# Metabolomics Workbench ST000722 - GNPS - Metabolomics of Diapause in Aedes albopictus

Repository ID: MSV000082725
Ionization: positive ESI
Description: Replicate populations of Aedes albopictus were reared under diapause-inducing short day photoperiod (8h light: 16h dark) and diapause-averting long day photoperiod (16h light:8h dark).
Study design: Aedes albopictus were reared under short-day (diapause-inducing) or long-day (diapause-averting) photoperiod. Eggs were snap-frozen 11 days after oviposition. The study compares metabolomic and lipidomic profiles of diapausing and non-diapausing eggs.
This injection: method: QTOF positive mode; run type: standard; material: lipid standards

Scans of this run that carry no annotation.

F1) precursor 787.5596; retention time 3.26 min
787.5592 | 100
727.5443 | 29
653.4987 | 8
635.4890 | 7
443.2683 | 71
401.2585 | 4
383.2430 | 7
309.2102 | 17

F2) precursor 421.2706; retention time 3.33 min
421.2691 | 100
338.0779 | 6
256.9976 | 7
169.0235 | 53
143.1503 | 4
113.0072 | 20
59.0616 | 7

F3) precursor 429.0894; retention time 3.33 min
341.0148 | 100
324.9964 | 38
223.0616 | 4
207.0321 | 19
147.0636 | 13
59.0614 | 4

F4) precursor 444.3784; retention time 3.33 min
444.3792 | 100
310.2091 | 4
207.0310 | 1
59.0624 | 37

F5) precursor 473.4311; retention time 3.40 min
473.4291 | 86
415.2680 | 4
414.2711 | 9
413.2654 | 100
301.1393 | 10
88.1129 | 73

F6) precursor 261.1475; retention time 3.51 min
244.1374 | 7
244.1209 | 5
243.1196 | 7
242.9513 | 5
226.1371 | 9
201.0654 | 32
201.0239 | 16
169.0934 | 7
160.0450 | 5
160.0318 | 9
160.0007 | 21
159.0354 | 20
158.9985 | 42
158.8978 | 6
141.0056 | 52
140.0002 | 23
99.9788 | 39
98.9750 | 100

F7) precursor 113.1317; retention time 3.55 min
85.0790 | 100
85.0627 | 25
54.9403 | 40

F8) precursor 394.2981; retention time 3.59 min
394.3001 | 100
377.3337 | 6
281.1635 | 2
195.1234 | 4
170.0390 | 2
169.0370 | 2
167.0368 | 1
152.0289 | 6
151.0288 | 7
150.0260 | 12
149.0214 | 12
116.1461 | 2
98.0765 | 1
71.0866 | 4
57.0740 | 1

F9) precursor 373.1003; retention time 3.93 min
373.0993 | 69
357.0699 | 100
356.0800 | 8
355.0633 | 5
341.0213 | 6
283.0508 | 8
270.9740 | 6
268.9975 | 35
267.9874 | 6
266.9948 | 19
252.9695 | 6
252.9573 | 8
250.9934 | 5
75.0434 | 5
73.0489 | 9

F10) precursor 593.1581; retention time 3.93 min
593.1575 | 41
415.0244 | 4
400.9832 | 8
371.1042 | 5
355.0703 | 100
326.9595 | 9
281.0535 | 19
267.0003 | 24
221.0830 | 18
73.0483 | 5

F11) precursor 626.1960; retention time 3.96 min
626.1932 | 13
591.1864 | 73
591.1584 | 24
589.9339 | 49
531.1451 | 46
445.1521 | 95
431.0960 | 87
429.1129 | 10
355.0806 | 28
355.0701 | 79
343.0095 | 56
342.0258 | 37
341.0308 | 65
341.0027 | 34
236.0904 | 100
235.0755 | 15
161.0911 | 21

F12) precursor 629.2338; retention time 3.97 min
612.1672 | 10
594.1559 | 15
446.1213 | 35
445.1190 | 13
430.0878 | 21
372.1025 | 100
371.1016 | 63
356.0711 | 85
355.0705 | 57
342.0192 | 16
341.0181 | 12
282.0516 | 16
281.0512 | 16
267.9997 | 13
266.9993 | 18
224.0640 | 15
223.0634 | 24
207.0320 | 7

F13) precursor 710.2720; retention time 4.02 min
710.2753 | 21
693.1306 | 4
675.0923 | 14
615.0629 | 34
599.0330 | 66
537.0188 | 100
525.0192 | 8
462.9980 | 7
197.0771 | 18
135.0620 | 27

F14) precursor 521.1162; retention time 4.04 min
521.1166 | 14
504.3085 | 7
504.1843 | 8
503.1124 | 18
430.1197 | 6
430.0902 | 24
342.0305 | 7
341.0088 | 7
299.0582 | 18
297.0799 | 4
281.0533 | 100
225.0490 | 6
223.0646 | 66
207.0325 | 39
205.0624 | 4
131.0535 | 5

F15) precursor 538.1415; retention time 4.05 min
538.1440 | 34
521.1180 | 37
503.1040 | 8
431.0654 | 5
415.0386 | 7
299.0639 | 16
297.0833 | 22
281.0521 | 100
223.0640 | 74
207.0334 | 36

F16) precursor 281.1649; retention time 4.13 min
281.1664 | 36
207.0920 | 18
206.0918 | 17
205.0799 | 4
151.0280 | 100
150.0260 | 78
149.0225 | 45
122.0341 | 6
121.0280 | 6

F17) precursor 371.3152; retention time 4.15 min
371.3107 | 100
355.2202 | 4
355.0706 | 12
355.0566 | 6
354.3482 | 10
268.9901 | 15
268.2666 | 8
266.9998 | 9
259.1823 | 15
241.1805 | 14
147.0631 | 27
129.0537 | 81
111.0446 | 26
101.0596 | 30
59.0693 | 5
59.0626 | 25
57.0749 | 7
55.0583 | 5

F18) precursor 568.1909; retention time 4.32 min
568.1924 | 100
551.1684 | 5
519.1371 | 84
503.1053 | 31
445.1194 | 5
429.0917 | 5
415.0375 | 19
371.1010 | 88
355.0699 | 72
341.0186 | 11
326.9653 | 8
297.0814 | 9
281.0508 | 72
267.0004 | 19
237.0794 | 43
223.0635 | 18
207.0323 | 9
147.0652 | 5

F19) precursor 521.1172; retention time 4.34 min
521.1192 | 27
503.1125 | 8
299.0617 | 11
297.0808 | 11
281.0509 | 100
223.0634 | 82
207.0319 | 44

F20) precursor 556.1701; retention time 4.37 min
556.1729 | 100
539.1465 | 3
371.1010 | 60
355.0700 | 49
299.0751 | 17
297.0808 | 37
281.0506 | 73
266.9983 | 15
265.0195 | 3
225.0570 | 11
223.0633 | 50
207.0324 | 26

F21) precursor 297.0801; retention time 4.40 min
281.0543 | 13
280.1620 | 46
206.0889 | 27
205.0849 | 13
150.0275 | 100
149.0239 | 100

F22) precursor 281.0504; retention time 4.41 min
281.0500 | 100
265.0194 | 29
248.9911 | 29
207.0860 | 12
206.0881 | 7
205.0143 | 4
190.9997 | 7
179.0037 | 3
151.0284 | 75
150.0260 | 71
149.0238 | 38
123.0307 | 3

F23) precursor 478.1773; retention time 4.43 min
478.1770 | 18
371.1026 | 51
355.0699 | 39
297.0813 | 15
281.0508 | 39
267.0013 | 13
223.0648 | 12
221.0840 | 10
207.0323 | 11
88.1128 | 100

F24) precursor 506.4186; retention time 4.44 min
506.4202 | 100
490.0645 | 6
490.0442 | 7
489.3945 | 5
489.3102 | 36
471.2531 | 5
453.2149 | 4
433.2427 | 26
401.9805 | 13
400.9897 | 3
377.1869 | 17
321.1234 | 5
321.1100 | 11
265.0596 | 5
177.1290 | 15
157.1205 | 4
116.1412 | 7
88.1124 | 65

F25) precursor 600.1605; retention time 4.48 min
600.1572 | 46
583.0936 | 8
565.0729 | 15
505.0847 | 52
493.0884 | 9
489.0557 | 84
477.0538 | 7
477.0123 | 7
415.0327 | 21
400.9851 | 100
384.9516 | 7
343.0663 | 9
326.9614 | 5
283.0307 | 4
281.0525 | 6
223.0646 | 16
207.0301 | 9
147.0649 | 5

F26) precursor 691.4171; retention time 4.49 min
691.4177 | 29
413.2656 | 100
301.1408 | 31

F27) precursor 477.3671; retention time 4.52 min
477.3737 | 100
436.3144 | 19
436.2939 | 1
376.3002 | 2
279.1604 | 3
222.0922 | 2
149.0271 | 2
135.0611 | 2
124.0887 | 2
59.0628 | 31

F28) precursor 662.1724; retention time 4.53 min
662.1688 | 32
567.0983 | 13
555.0927 | 6
551.0748 | 18
539.0820 | 6
489.0555 | 88
477.0503 | 22
400.9858 | 100
343.0652 | 6
147.0638 | 5
135.0626 | 9

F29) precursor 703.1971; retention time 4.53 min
703.2047 | 100
668.1951 | 3
668.1735 | 7
592.0198 | 6
583.2657 | 3
475.9916 | 2
446.1131 | 3
430.0907 | 4
425.3101 | 4
372.0986 | 11
371.1004 | 12
371.0822 | 2
356.0667 | 4
355.0671 | 2
342.0134 | 3
341.0175 | 3
267.0048 | 2
59.0621 | 7

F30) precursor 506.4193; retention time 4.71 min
506.4211 | 100
489.3120 | 26
433.2509 | 9
377.1878 | 12
321.1278 | 4
88.1130 | 79
